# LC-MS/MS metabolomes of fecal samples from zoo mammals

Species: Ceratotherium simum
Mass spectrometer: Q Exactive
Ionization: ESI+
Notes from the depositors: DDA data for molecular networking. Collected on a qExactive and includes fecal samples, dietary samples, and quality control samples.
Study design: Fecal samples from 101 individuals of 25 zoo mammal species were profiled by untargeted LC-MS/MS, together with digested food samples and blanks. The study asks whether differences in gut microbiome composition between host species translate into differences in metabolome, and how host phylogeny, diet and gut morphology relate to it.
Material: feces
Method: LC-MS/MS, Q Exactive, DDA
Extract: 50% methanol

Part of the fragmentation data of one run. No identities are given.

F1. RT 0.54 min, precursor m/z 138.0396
* 56.965 = 425
* 60.958 = 29
* 84.960 = 999
* 90.948 = 14
* 97.991 = 43
* 100.024 = 12
* 102.022 = 13
* 102.970 = 148
* 103.024 = 23
* 115.024 = 110
* 120.981 = 26
* 128.951 = 37
* 133.034 = 309
* 134.036 = 11

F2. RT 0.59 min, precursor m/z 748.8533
* 80.948 = 326
* 90.977 = 294
* 96.922 = 999
* 98.919 = 366
* 106.951 = 148
* 112.896 = 329
* 114.893 = 205
* 216.922 = 266
* 222.868 = 212
* 224.864 = 225
* 232.896 = 660
* 234.894 = 288
* 302.828 = 283
* 312.857 = 350

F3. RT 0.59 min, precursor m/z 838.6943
* 80.948 = 730
* 82.945 = 179
* 90.976 = 229
* 96.922 = 999
* 98.919 = 393
* 112.896 = 927
* 114.893 = 407
* 206.894 = 404
* 216.922 = 743
* 254.823 = 222
* 256.820 = 380
* 264.852 = 308
* 266.848 = 262
* 272.795 = 161

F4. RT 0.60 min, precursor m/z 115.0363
* 51.029 = 45
* 58.065 = 197
* 87.092 = 47
* 115.036 = 999

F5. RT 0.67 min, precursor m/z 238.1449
* 90.948 = 77
* 107.950 = 76
* 131.950 = 76
* 133.966 = 60
* 145.966 = 127
* 149.961 = 86
* 151.977 = 105
* 163.976 = 226
* 164.985 = 362
* 165.992 = 94
* 177.992 = 999
* 179.972 = 77
* 206.995 = 31
* 208.003 = 65

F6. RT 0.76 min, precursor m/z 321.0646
* 136.932 = 31
* 149.012 = 41
* 172.952 = 62
* 172.993 = 29
* 190.963 = 27
* 199.008 = 166
* 211.008 = 168
* 222.013 = 62
* 223.011 = 98
* 228.022 = 40
* 228.979 = 999
* 229.018 = 964
* 241.022 = 55
* 246.989 = 476

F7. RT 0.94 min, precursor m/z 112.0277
* 56.965 = 165
* 57.034 = 51
* 70.029 = 15
* 74.975 = 17
* 75.010 = 196
* 75.044 = 22
* 76.026 = 16
* 83.034 = 17
* 84.015 = 999
* 90.015 = 73
* 93.020 = 828
* 99.020 = 40
* 102.026 = 17
* 112.028 = 26

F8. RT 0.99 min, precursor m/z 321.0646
* 149.012 = 51
* 154.982 = 21
* 172.952 = 15
* 172.992 = 21
* 180.998 = 22
* 199.008 = 172
* 211.008 = 144
* 223.075 = 15
* 228.023 = 46
* 228.977 = 397
* 229.018 = 999
* 246.981 = 267
* 247.028 = 17

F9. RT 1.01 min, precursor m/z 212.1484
* 81.070 = 87
* 111.984 = 87
* 131.002 = 83
* 135.023 = 113
* 146.974 = 999
* 147.976 = 121
* 149.012 = 94
* 164.984 = 337
* 169.990 = 848
* 170.993 = 239
* 171.063 = 673
* 189.060 = 79
* 193.930 = 111
* 212.146 = 190

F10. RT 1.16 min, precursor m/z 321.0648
* 136.932 = 12
* 149.012 = 61
* 149.023 = 13
* 154.982 = 43
* 164.984 = 14
* 172.952 = 22
* 172.993 = 18
* 199.008 = 174
* 211.008 = 131
* 228.022 = 53
* 228.977 = 423
* 229.018 = 999
* 246.979 = 418
* 247.029 = 47

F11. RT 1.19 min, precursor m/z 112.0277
* 56.965 = 180
* 57.034 = 38
* 62.002 = 13
* 66.005 = 18
* 74.975 = 15
* 75.010 = 169
* 75.044 = 14
* 81.010 = 13
* 84.015 = 999
* 90.015 = 70
* 93.020 = 860
* 99.020 = 43
* 112.028 = 17

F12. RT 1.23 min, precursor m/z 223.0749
* 56.965 = 27
* 123.023 = 101
* 131.001 = 219
* 135.023 = 331
* 149.012 = 594
* 149.039 = 726
* 152.940 = 29
* 153.034 = 178
* 164.984 = 210
* 167.023 = 169
* 167.049 = 200
* 182.951 = 557
* 205.038 = 52
* 223.075 = 999

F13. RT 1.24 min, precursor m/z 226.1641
* 57.070 = 51
* 70.017 = 60
* 152.987 = 199
* 164.984 = 260
* 170.997 = 59
* 179.002 = 63
* 184.948 = 999
* 197.013 = 285
* 202.958 = 90
* 207.055 = 72
* 208.059 = 96
* 209.013 = 84
* 223.076 = 245

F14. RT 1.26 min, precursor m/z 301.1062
* 68.045 = 27
* 83.086 = 35
* 118.052 = 31
* 161.965 = 30
* 199.010 = 35
* 203.000 = 291
* 209.060 = 68
* 221.010 = 999
* 221.031 = 56
* 221.087 = 133

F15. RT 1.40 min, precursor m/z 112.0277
* 56.965 = 153
* 57.034 = 30
* 62.002 = 21
* 66.005 = 12
* 70.942 = 13
* 71.007 = 11
* 74.975 = 23
* 75.010 = 165
* 75.044 = 14
* 84.015 = 999
* 90.015 = 61
* 93.020 = 760
* 99.020 = 32
* 112.028 = 20

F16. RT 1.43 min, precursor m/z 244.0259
* 116.963 = 13
* 128.963 = 12
* 134.974 = 12
* 146.974 = 28
* 158.981 = 39
* 164.984 = 104
* 191.000 = 21
* 202.970 = 34
* 203.000 = 190
* 214.940 = 25
* 218.994 = 20
* 221.011 = 999
* 226.035 = 17
* 244.026 = 43

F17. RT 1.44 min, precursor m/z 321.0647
* 60.936 = 16
* 124.143 = 15
* 149.012 = 39
* 154.982 = 27
* 172.991 = 21
* 199.008 = 109
* 209.060 = 19
* 211.008 = 109
* 228.977 = 246
* 229.018 = 999
* 246.979 = 302

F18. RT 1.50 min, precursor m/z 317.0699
* 149.012 = 31
* 168.998 = 36
* 187.008 = 95
* 199.008 = 30
* 213.024 = 35
* 218.995 = 38
* 219.054 = 380
* 235.026 = 68
* 237.064 = 370
* 243.013 = 40
* 243.034 = 999
* 269.049 = 70
* 299.272 = 32
* 317.071 = 553

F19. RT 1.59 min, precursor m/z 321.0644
* 142.878 = 25
* 149.012 = 30
* 154.982 = 29
* 164.983 = 25
* 199.008 = 157
* 211.008 = 219
* 228.970 = 168
* 229.018 = 999
* 229.064 = 28
* 246.978 = 273
* 247.077 = 28

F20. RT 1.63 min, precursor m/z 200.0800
* 74.096 = 30
* 110.030 = 62
* 112.028 = 29
* 119.036 = 999
* 128.041 = 205
* 128.951 = 46
* 131.001 = 27
* 147.049 = 63
* 156.054 = 50
* 163.062 = 262
* 181.032 = 35
* 184.067 = 61
* 191.075 = 27
* 200.080 = 460

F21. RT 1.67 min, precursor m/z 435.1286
* 163.028 = 26
* 219.054 = 769
* 223.073 = 20
* 237.064 = 962
* 255.030 = 999
* 260.079 = 23
* 273.041 = 83
* 306.364 = 24
* 346.821 = 21
* 384.969 = 22
* 398.735 = 21
* 399.152 = 76

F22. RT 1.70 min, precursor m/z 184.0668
* 57.034 = 58
* 59.049 = 38
* 72.937 = 98
* 90.947 = 42
* 110.030 = 48
* 112.028 = 80
* 113.964 = 438
* 119.036 = 999
* 127.022 = 151
* 128.041 = 214
* 131.974 = 176
* 141.959 = 124
* 147.049 = 140
* 159.969 = 122

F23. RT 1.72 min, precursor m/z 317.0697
* 163.027 = 37
* 168.997 = 45
* 187.008 = 90
* 199.008 = 51
* 211.009 = 31
* 213.024 = 46
* 219.054 = 215
* 225.023 = 98
* 229.019 = 37
* 237.064 = 214
* 242.037 = 57
* 243.034 = 999
* 269.049 = 143
* 317.071 = 462

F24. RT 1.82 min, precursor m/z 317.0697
* 163.027 = 30
* 168.997 = 27
* 187.008 = 100
* 199.008 = 27
* 211.008 = 14
* 213.024 = 31
* 219.054 = 186
* 225.024 = 77
* 235.026 = 33
* 237.064 = 151
* 242.037 = 52
* 243.034 = 999
* 269.049 = 97
* 317.071 = 391

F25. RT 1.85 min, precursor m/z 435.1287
* 163.028 = 14
* 219.054 = 913
* 221.086 = 11
* 223.077 = 14
* 235.026 = 37
* 237.064 = 999
* 255.030 = 827
* 260.081 = 32
* 273.041 = 33
* 399.153 = 65
* 401.887 = 11

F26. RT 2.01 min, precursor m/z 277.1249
* 149.012 = 9
* 164.984 = 43
* 191.000 = 50
* 203.000 = 13
* 216.124 = 14
* 217.126 = 7
* 234.017 = 9
* 235.027 = 27
* 235.169 = 115
* 259.081 = 7
* 259.107 = 42
* 277.125 = 999

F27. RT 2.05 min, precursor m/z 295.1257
* 84.081 = 42
* 95.086 = 37
* 130.065 = 82
* 197.104 = 49
* 205.095 = 999
* 209.060 = 61
* 220.934 = 356
* 240.808 = 47
* 248.076 = 58
* 249.123 = 77
* 252.960 = 75
* 277.079 = 61
* 277.116 = 69
* 295.129 = 582

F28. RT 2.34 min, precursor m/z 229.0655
* 113.964 = 201
* 135.023 = 99
* 142.982 = 76
* 154.982 = 356
* 155.029 = 152
* 164.984 = 860
* 172.992 = 177
* 173.039 = 125
* 180.997 = 164
* 188.000 = 355
* 199.008 = 680
* 205.987 = 119
* 209.060 = 999
* 211.008 = 186

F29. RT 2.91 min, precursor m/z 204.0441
* 83.085 = 53
* 97.008 = 30
* 121.958 = 101
* 125.002 = 25
* 133.007 = 52
* 139.982 = 41
* 145.007 = 344
* 151.018 = 90
* 162.031 = 25
* 163.018 = 999
* 175.152 = 32
* 176.071 = 29
* 181.028 = 464
* 186.035 = 28

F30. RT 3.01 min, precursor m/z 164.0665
* 82.014 = 176
* 100.024 = 999
* 105.033 = 113
* 115.087 = 172
* 118.035 = 339
* 121.958 = 128
* 123.040 = 97
* 123.955 = 90
* 131.002 = 32
* 139.982 = 39
* 141.051 = 32
* 145.007 = 34
* 149.012 = 83
* 164.070 = 56

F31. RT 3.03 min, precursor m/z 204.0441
* 81.000 = 19
* 83.085 = 28
* 97.007 = 29
* 121.958 = 137
* 133.007 = 47
* 137.039 = 18
* 139.982 = 48
* 145.007 = 345
* 151.018 = 88
* 162.031 = 20
* 163.018 = 999
* 181.028 = 463
* 186.034 = 25
* 204.045 = 25

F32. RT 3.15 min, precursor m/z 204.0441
* 97.007 = 22
* 121.958 = 119
* 125.002 = 20
* 133.008 = 58
* 139.968 = 18
* 139.982 = 46
* 145.007 = 360
* 145.065 = 26
* 151.018 = 92
* 162.031 = 27
* 163.018 = 999
* 181.028 = 446
* 186.034 = 27
* 204.044 = 18

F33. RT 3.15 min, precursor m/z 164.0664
* 82.014 = 180
* 100.024 = 999
* 105.033 = 101
* 115.087 = 153
* 118.035 = 327
* 121.958 = 115
* 123.040 = 106
* 123.955 = 92
* 131.001 = 41
* 139.982 = 36
* 141.051 = 39
* 145.007 = 36
* 149.012 = 81
* 164.069 = 38

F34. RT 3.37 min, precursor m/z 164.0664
* 82.014 = 204
* 100.024 = 999
* 105.033 = 99
* 115.087 = 221
* 118.035 = 324
* 121.958 = 121
* 123.040 = 116
* 123.955 = 82
* 131.001 = 41
* 132.049 = 40
* 136.076 = 41
* 141.050 = 50
* 149.012 = 108
* 164.069 = 31

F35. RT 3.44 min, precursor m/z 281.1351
* 81.070 = 37
* 84.960 = 117
* 95.086 = 34
* 162.055 = 187
* 175.111 = 36
* 199.039 = 232
* 217.050 = 801
* 235.060 = 39
* 240.066 = 34
* 252.109 = 156
* 253.112 = 38
* 263.070 = 57
* 263.126 = 52
* 281.136 = 999

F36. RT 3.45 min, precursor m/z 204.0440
* 97.007 = 18
* 121.958 = 157
* 125.002 = 18
* 133.008 = 57
* 135.023 = 21
* 139.982 = 46
* 145.007 = 332
* 151.018 = 81
* 158.117 = 21
* 162.031 = 30
* 163.018 = 999
* 181.029 = 410
* 186.034 = 25
* 204.044 = 19

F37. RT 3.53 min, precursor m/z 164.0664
* 82.014 = 198
* 100.024 = 999
* 105.033 = 92
* 115.087 = 165
* 118.035 = 369
* 121.958 = 105
* 123.040 = 118
* 123.955 = 85
* 131.001 = 35
* 139.969 = 22
* 139.981 = 22
* 141.051 = 48
* 149.012 = 76
* 164.070 = 183

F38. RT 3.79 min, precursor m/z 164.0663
* 82.014 = 191
* 100.024 = 999
* 105.033 = 87
* 115.087 = 162
* 118.035 = 356
* 121.958 = 92
* 123.040 = 137
* 123.955 = 64
* 131.001 = 36
* 132.049 = 26
* 139.982 = 18
* 141.051 = 54
* 149.012 = 79
* 164.069 = 54

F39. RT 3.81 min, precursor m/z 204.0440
* 97.007 = 19
* 121.958 = 195
* 125.002 = 20
* 133.007 = 47
* 137.039 = 20
* 139.969 = 25
* 139.982 = 52
* 145.007 = 367
* 151.018 = 93
* 162.031 = 24
* 163.018 = 999
* 181.029 = 476
* 186.034 = 32
* 204.045 = 28

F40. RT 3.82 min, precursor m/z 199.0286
* 74.096 = 109
* 97.008 = 90
* 100.076 = 42
* 106.992 = 480
* 115.964 = 88
* 125.002 = 999
* 125.060 = 23
* 128.951 = 59
* 130.008 = 45
* 146.961 = 34
* 148.019 = 62
* 158.003 = 761
* 176.013 = 311
* 181.122 = 29

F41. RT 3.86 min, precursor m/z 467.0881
* 156.077 = 104
* 325.017 = 81
* 355.025 = 42
* 355.072 = 47
* 367.026 = 999
* 373.086 = 138
* 375.083 = 113
* 385.036 = 450
* 391.097 = 119
* 403.047 = 338
* 411.102 = 139
* 421.058 = 92
* 429.112 = 93
* 447.124 = 84

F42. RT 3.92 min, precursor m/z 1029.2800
* 75.005 = 18
* 161.954 = 24
* 207.882 = 19
* 325.075 = 104
* 343.085 = 225
* 369.064 = 839
* 372.752 = 19
* 387.075 = 999
* 387.127 = 37
* 410.090 = 131
* 491.291 = 25
* 577.915 = 22
* 649.733 = 21
* 794.578 = 25

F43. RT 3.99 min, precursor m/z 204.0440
* 97.008 = 21
* 121.958 = 210
* 125.002 = 21
* 133.007 = 46
* 137.038 = 15
* 139.968 = 31
* 139.982 = 53
* 145.007 = 347
* 151.018 = 89
* 162.031 = 42
* 163.018 = 999
* 181.029 = 472
* 186.034 = 37
* 204.045 = 26

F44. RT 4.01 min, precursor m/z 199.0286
* 74.096 = 117
* 78.997 = 28
* 87.044 = 27
* 97.008 = 96
* 100.075 = 36
* 106.992 = 453
* 115.964 = 99
* 125.002 = 999
* 128.951 = 45
* 130.008 = 39
* 143.070 = 41
* 148.018 = 49
* 158.003 = 827
* 176.013 = 283

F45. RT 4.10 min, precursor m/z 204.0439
* 121.958 = 262
* 133.007 = 49
* 139.970 = 37
* 139.982 = 58
* 144.081 = 140
* 145.007 = 344
* 145.084 = 28
* 151.018 = 107
* 162.031 = 40
* 163.018 = 999
* 181.029 = 461
* 186.034 = 27
* 192.116 = 29
* 204.045 = 27

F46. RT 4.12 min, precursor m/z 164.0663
* 56.965 = 19
* 82.014 = 192
* 100.024 = 999
* 105.033 = 80
* 115.087 = 197
* 118.035 = 332
* 121.958 = 94
* 123.040 = 132
* 123.955 = 60
* 131.002 = 43
* 132.049 = 35
* 141.051 = 48
* 149.012 = 103
* 164.070 = 17

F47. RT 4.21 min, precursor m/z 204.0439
* 97.007 = 28
* 121.958 = 248
* 125.002 = 20
* 133.008 = 42
* 139.969 = 48
* 139.982 = 51
* 145.007 = 357
* 151.018 = 79
* 162.031 = 33
* 163.018 = 999
* 181.028 = 462
* 186.034 = 31
* 192.116 = 25
* 204.044 = 30

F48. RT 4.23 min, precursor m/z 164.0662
* 82.014 = 197
* 100.024 = 999
* 105.033 = 78
* 115.087 = 230
* 118.035 = 337
* 121.958 = 87
* 123.040 = 126
* 123.955 = 69
* 131.001 = 42
* 136.076 = 44
* 141.051 = 41
* 146.060 = 36
* 149.012 = 110
* 164.070 = 86

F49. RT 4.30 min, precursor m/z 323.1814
* 81.070 = 36
* 83.086 = 15
* 95.086 = 34
* 107.086 = 16
* 109.101 = 16
* 135.117 = 15
* 209.060 = 29
* 241.074 = 164
* 259.085 = 999
* 277.096 = 493
* 282.102 = 52
* 287.163 = 16
* 305.172 = 32
* 323.182 = 859

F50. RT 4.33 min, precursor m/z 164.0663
* 56.965 = 24
* 82.014 = 185
* 100.024 = 999
* 105.033 = 79
* 115.087 = 240
* 118.035 = 388
* 121.958 = 65
* 123.040 = 135
* 123.955 = 59
* 131.001 = 43
* 132.049 = 32
* 141.051 = 64
* 149.012 = 114
* 164.070 = 18

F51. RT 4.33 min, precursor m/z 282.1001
* 69.070 = 42
* 72.081 = 37
* 84.960 = 228
* 95.085 = 43
* 102.970 = 67
* 107.086 = 47
* 199.039 = 431
* 200.044 = 34
* 217.050 = 999
* 235.061 = 148
* 240.066 = 69
* 241.074 = 188
* 259.085 = 321
* 277.095 = 170

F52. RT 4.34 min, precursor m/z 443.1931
* 63.050 = 17
* 82.070 = 18
* 156.892 = 21
* 178.050 = 19
* 241.074 = 140
* 244.042 = 18
* 259.085 = 999
* 277.095 = 914
* 277.124 = 38
* 282.101 = 93
* 300.111 = 26
* 307.674 = 21
* 318.097 = 149
* 443.192 = 74

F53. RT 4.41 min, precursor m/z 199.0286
* 74.096 = 121
* 78.997 = 23
* 97.008 = 82
* 100.076 = 30
* 106.992 = 523
* 115.964 = 108
* 125.002 = 999
* 128.950 = 48
* 130.008 = 41
* 133.975 = 34
* 135.023 = 23
* 148.018 = 49
* 158.003 = 831
* 176.013 = 344

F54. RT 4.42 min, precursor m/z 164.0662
* 56.965 = 15
* 82.014 = 191
* 100.024 = 999
* 105.033 = 56
* 115.087 = 203
* 118.035 = 308
* 121.958 = 79
* 123.040 = 118
* 123.955 = 60
* 131.001 = 47
* 132.049 = 39
* 139.982 = 13
* 141.051 = 46
* 149.012 = 97

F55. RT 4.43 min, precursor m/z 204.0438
* 97.007 = 25
* 121.958 = 256
* 125.002 = 23
* 133.008 = 43
* 139.969 = 35
* 139.982 = 59
* 145.008 = 356
* 151.018 = 79
* 162.031 = 37
* 163.018 = 999
* 181.029 = 480
* 186.034 = 21
* 192.116 = 18
* 204.044 = 26

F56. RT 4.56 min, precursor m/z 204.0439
* 97.007 = 21
* 121.958 = 294
* 125.002 = 19
* 133.008 = 46
* 139.969 = 47
* 139.981 = 46
* 145.008 = 368
* 151.018 = 87
* 162.031 = 46
* 163.018 = 999
* 181.029 = 450
* 186.034 = 36
* 192.116 = 21
* 204.044 = 29

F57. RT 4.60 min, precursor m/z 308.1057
* 211.054 = 26
* 229.065 = 171
* 237.070 = 24
* 243.080 = 27
* 249.070 = 187
* 252.081 = 16
* 255.081 = 123
* 266.094 = 57
* 267.080 = 999
* 284.105 = 23
* 285.091 = 313
* 290.097 = 45

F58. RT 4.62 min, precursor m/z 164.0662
* 56.965 = 22
* 82.014 = 205
* 100.024 = 999
* 105.033 = 65
* 115.087 = 230
* 118.035 = 339
* 121.958 = 70
* 123.040 = 130
* 123.955 = 42
* 131.001 = 45
* 132.050 = 25
* 141.051 = 52
* 149.012 = 113
* 164.070 = 16

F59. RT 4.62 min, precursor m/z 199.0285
* 74.096 = 108
* 78.997 = 23
* 97.007 = 111
* 100.076 = 45
* 106.992 = 523
* 115.964 = 161
* 125.002 = 999
* 128.951 = 53
* 130.008 = 57
* 133.975 = 49
* 148.018 = 79
* 158.003 = 865
* 176.013 = 308
* 199.030 = 20

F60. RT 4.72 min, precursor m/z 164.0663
* 82.014 = 188
* 100.024 = 999
* 105.033 = 72
* 115.087 = 162
* 118.035 = 312
* 118.086 = 13
* 121.958 = 64
* 123.040 = 142
* 123.955 = 48
* 131.002 = 36
* 132.049 = 22
* 141.051 = 43
* 149.012 = 85
* 164.070 = 16

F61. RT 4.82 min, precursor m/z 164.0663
* 56.965 = 18
* 82.014 = 172
* 100.024 = 999
* 105.033 = 59
* 115.087 = 244
* 118.035 = 358
* 121.958 = 75
* 123.040 = 128
* 123.955 = 50
* 131.001 = 38
* 132.049 = 33
* 139.969 = 15
* 141.051 = 54
* 149.012 = 129

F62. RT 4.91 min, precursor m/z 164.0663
* 56.965 = 18
* 82.014 = 178
* 100.024 = 999
* 105.034 = 60
* 115.087 = 237
* 118.035 = 359
* 121.958 = 74
* 123.040 = 140
* 123.955 = 41
* 131.001 = 45
* 132.049 = 43
* 140.030 = 16
* 141.051 = 71
* 149.012 = 113

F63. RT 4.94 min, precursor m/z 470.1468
* 131.002 = 39
* 149.012 = 104
* 155.010 = 77
* 293.083 = 157
* 311.095 = 999
* 329.106 = 282
* 334.112 = 95
* 337.075 = 39
* 355.084 = 517
* 373.095 = 812
* 391.106 = 52
* 411.110 = 130
* 429.121 = 170
* 447.133 = 42

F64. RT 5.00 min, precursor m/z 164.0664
* 82.014 = 199
* 100.024 = 999
* 101.025 = 15
* 105.033 = 69
* 115.087 = 186
* 118.035 = 306
* 121.958 = 69
* 123.040 = 144
* 123.955 = 51
* 131.001 = 35
* 132.050 = 17
* 139.969 = 15
* 141.051 = 57
* 149.012 = 90

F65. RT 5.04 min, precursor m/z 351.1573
* 95.085 = 10
* 251.096 = 14
* 269.105 = 168
* 287.116 = 946
* 305.127 = 999
* 310.132 = 78
* 315.195 = 11
* 323.139 = 17
* 328.143 = 63
* 333.203 = 34

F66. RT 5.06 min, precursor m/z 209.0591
* 84.960 = 999
* 102.970 = 178
* 120.981 = 48
* 123.023 = 166
* 125.954 = 56
* 125.986 = 297
* 133.008 = 74
* 135.023 = 601
* 143.997 = 308
* 153.034 = 235
* 161.039 = 82
* 173.039 = 364
* 191.049 = 65
* 209.060 = 802

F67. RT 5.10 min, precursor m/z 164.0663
* 82.014 = 200
* 100.024 = 999
* 105.033 = 79
* 115.086 = 157
* 118.035 = 324
* 121.958 = 74
* 123.040 = 130
* 123.955 = 37
* 131.001 = 35
* 132.049 = 17
* 139.968 = 13
* 140.030 = 12
* 141.051 = 63
* 149.012 = 79

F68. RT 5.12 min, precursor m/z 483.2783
* 115.087 = 47
* 141.164 = 21
* 160.864 = 21
* 253.127 = 151
* 271.139 = 447
* 275.145 = 21
* 284.742 = 22
* 289.118 = 46
* 289.149 = 999
* 308.720 = 21
* 312.165 = 100
* 369.197 = 37
* 465.269 = 340
* 483.279 = 456

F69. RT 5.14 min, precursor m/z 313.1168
* 58.949 = 17
* 81.070 = 26
* 84.959 = 148
* 93.070 = 26
* 107.085 = 25
* 121.101 = 23
* 146.074 = 18
* 187.180 = 20
* 199.039 = 322
* 217.050 = 999
* 235.060 = 74
* 240.064 = 101
* 245.861 = 20

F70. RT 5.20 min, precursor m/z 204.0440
* 97.008 = 22
* 121.958 = 470
* 133.008 = 34
* 139.969 = 68
* 139.982 = 45
* 145.008 = 362
* 151.018 = 100
* 162.031 = 57
* 162.985 = 22
* 163.018 = 999
* 181.029 = 424
* 186.034 = 35
* 192.116 = 92
* 204.045 = 30

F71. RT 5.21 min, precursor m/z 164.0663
* 56.965 = 16
* 82.014 = 185
* 100.024 = 999
* 105.033 = 70
* 115.087 = 204
* 118.035 = 322
* 121.958 = 66
* 123.040 = 152
* 123.955 = 52
* 131.002 = 36
* 132.049 = 30
* 141.051 = 55
* 149.012 = 102
* 164.070 = 12

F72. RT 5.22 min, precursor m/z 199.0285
* 74.096 = 125
* 97.008 = 106
* 100.076 = 40
* 106.992 = 550
* 115.964 = 334
* 125.002 = 999
* 128.951 = 81
* 130.008 = 62
* 133.975 = 96
* 146.961 = 40
* 148.019 = 84
* 158.003 = 867
* 158.154 = 42
* 176.013 = 342

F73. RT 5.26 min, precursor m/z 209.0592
* 84.960 = 999
* 102.970 = 145
* 117.959 = 49
* 123.023 = 129
* 125.954 = 51
* 125.986 = 327
* 133.008 = 55
* 135.023 = 490
* 143.997 = 282
* 153.034 = 199
* 161.039 = 58
* 173.039 = 265
* 191.049 = 61
* 209.060 = 665

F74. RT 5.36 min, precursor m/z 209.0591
* 84.960 = 999
* 102.970 = 153
* 117.960 = 57
* 123.023 = 108
* 125.954 = 55
* 125.986 = 284
* 133.007 = 46
* 135.023 = 400
* 143.997 = 271
* 153.034 = 165
* 161.039 = 50
* 173.039 = 229
* 191.049 = 47
* 209.060 = 560

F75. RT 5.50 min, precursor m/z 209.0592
* 84.960 = 999
* 102.970 = 141
* 117.960 = 71
* 123.023 = 116
* 125.954 = 47
* 125.986 = 306
* 133.007 = 42
* 135.023 = 383
* 143.997 = 266
* 153.034 = 130
* 161.039 = 53
* 173.039 = 228
* 191.050 = 39
* 209.060 = 532

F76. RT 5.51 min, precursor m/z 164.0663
* 56.965 = 15
* 82.014 = 188
* 100.024 = 999
* 105.033 = 55
* 107.049 = 16
* 115.087 = 173
* 118.035 = 329
* 121.958 = 63
* 123.040 = 154
* 123.955 = 44
* 131.002 = 33
* 132.049 = 25
* 141.051 = 53
* 149.012 = 82

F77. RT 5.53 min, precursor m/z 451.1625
* 81.879 = 42
* 83.049 = 44
* 117.010 = 95
* 119.033 = 47
* 139.074 = 44
* 165.031 = 224
* 175.016 = 83
* 181.027 = 51
* 321.027 = 73
* 331.130 = 999
* 377.091 = 278
* 387.195 = 68
* 395.102 = 193
* 433.155 = 192

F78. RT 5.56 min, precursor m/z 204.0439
* 121.958 = 675
* 133.008 = 45
* 139.968 = 97
* 139.982 = 56
* 144.082 = 48
* 145.008 = 331
* 151.018 = 73
* 162.031 = 84
* 163.018 = 999
* 181.029 = 464
* 183.111 = 33
* 186.034 = 58
* 192.116 = 201
* 204.045 = 34

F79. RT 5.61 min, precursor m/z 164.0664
* 56.965 = 13
* 82.014 = 211
* 100.024 = 999
* 105.033 = 57
* 115.087 = 173
* 118.035 = 343
* 121.958 = 56
* 123.040 = 147
* 123.955 = 46
* 131.002 = 35
* 132.049 = 22
* 140.030 = 12
* 141.051 = 62
* 149.012 = 82

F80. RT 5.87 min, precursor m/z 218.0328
* 81.000 = 87
* 131.002 = 397
* 135.926 = 269
* 149.012 = 999
* 152.965 = 111
* 153.937 = 534
* 167.023 = 261
* 172.028 = 97
* 176.954 = 83
* 176.972 = 85
* 177.007 = 759
* 177.062 = 55
* 195.018 = 167
* 195.072 = 381

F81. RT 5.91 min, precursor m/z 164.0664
* 56.965 = 20
* 82.014 = 182
* 100.024 = 999
* 105.034 = 65
* 115.087 = 224
* 116.090 = 13
* 118.035 = 332
* 121.958 = 53
* 123.040 = 163
* 123.955 = 36
* 131.001 = 41
* 132.049 = 49
* 141.051 = 69
* 149.012 = 107

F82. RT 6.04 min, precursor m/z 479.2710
* 152.032 = 133
* 164.032 = 47
* 181.058 = 38
* 209.053 = 51
* 227.063 = 155
* 274.214 = 140
* 275.198 = 30
* 286.186 = 21
* 287.200 = 28
* 293.208 = 128
* 376.246 = 144
* 404.240 = 299
* 422.251 = 54
* 479.272 = 999

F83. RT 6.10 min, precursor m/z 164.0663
* 56.965 = 16
* 82.014 = 199
* 100.024 = 999
* 101.025 = 18
* 105.033 = 67
* 115.087 = 189
* 118.035 = 359
* 121.958 = 58
* 123.040 = 153
* 123.955 = 32
* 131.001 = 34
* 132.050 = 26
* 141.051 = 74
* 149.012 = 79

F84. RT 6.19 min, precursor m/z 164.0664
* 56.965 = 18
* 82.014 = 208
* 100.024 = 999
* 105.033 = 58
* 115.087 = 153
* 118.035 = 358
* 118.086 = 13
* 121.958 = 50
* 123.040 = 162
* 123.955 = 38
* 131.002 = 36
* 132.049 = 20
* 141.051 = 59
* 149.012 = 75

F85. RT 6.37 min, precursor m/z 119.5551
* 56.050 = 34
* 61.011 = 40
* 63.998 = 62
* 74.060 = 63
* 79.021 = 999
* 88.035 = 58
* 90.037 = 15
* 91.054 = 41
* 97.040 = 23
* 99.042 = 60
* 100.024 = 32
* 103.024 = 21
* 108.047 = 17

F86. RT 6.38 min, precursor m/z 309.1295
* 63.962 = 31
* 95.086 = 42
* 119.086 = 40
* 137.068 = 143
* 184.888 = 36
* 202.895 = 307
* 220.906 = 836
* 221.906 = 231
* 224.867 = 32
* 238.916 = 143
* 239.918 = 44
* 243.922 = 132
* 309.131 = 999

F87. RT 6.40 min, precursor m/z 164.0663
* 56.965 = 15
* 82.014 = 198
* 100.024 = 999
* 101.025 = 11
* 105.033 = 54
* 115.087 = 176
* 118.035 = 314
* 121.958 = 46
* 123.040 = 163
* 123.955 = 27
* 131.002 = 31
* 132.049 = 31
* 141.051 = 59
* 149.012 = 93

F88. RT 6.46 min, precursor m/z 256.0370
* 113.071 = 999
* 170.024 = 86
* 171.021 = 615
* 187.017 = 427
* 188.035 = 63
* 189.032 = 424
* 191.044 = 89
* 205.027 = 173
* 209.054 = 236
* 212.047 = 63
* 214.974 = 92
* 215.011 = 474
* 232.984 = 93
* 233.022 = 252

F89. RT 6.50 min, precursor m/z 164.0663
* 56.965 = 17
* 82.014 = 211
* 100.024 = 999
* 101.025 = 14
* 105.033 = 62
* 115.087 = 219
* 118.035 = 320
* 121.958 = 47
* 123.040 = 161
* 123.955 = 26
* 131.001 = 44
* 132.049 = 35
* 141.051 = 68
* 149.012 = 110

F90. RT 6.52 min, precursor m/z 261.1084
* 80.948 = 131
* 90.977 = 179
* 113.071 = 338
* 114.080 = 146
* 172.953 = 292
* 173.023 = 314
* 201.072 = 247
* 261.108 = 999

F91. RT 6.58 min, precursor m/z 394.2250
* 203.058 = 73
* 227.095 = 727
* 243.091 = 451
* 245.107 = 489
* 250.112 = 48
* 257.106 = 352
* 261.101 = 197
* 275.116 = 183
* 311.153 = 47
* 335.189 = 143
* 353.200 = 673
* 359.218 = 52
* 371.210 = 999
* 394.224 = 86
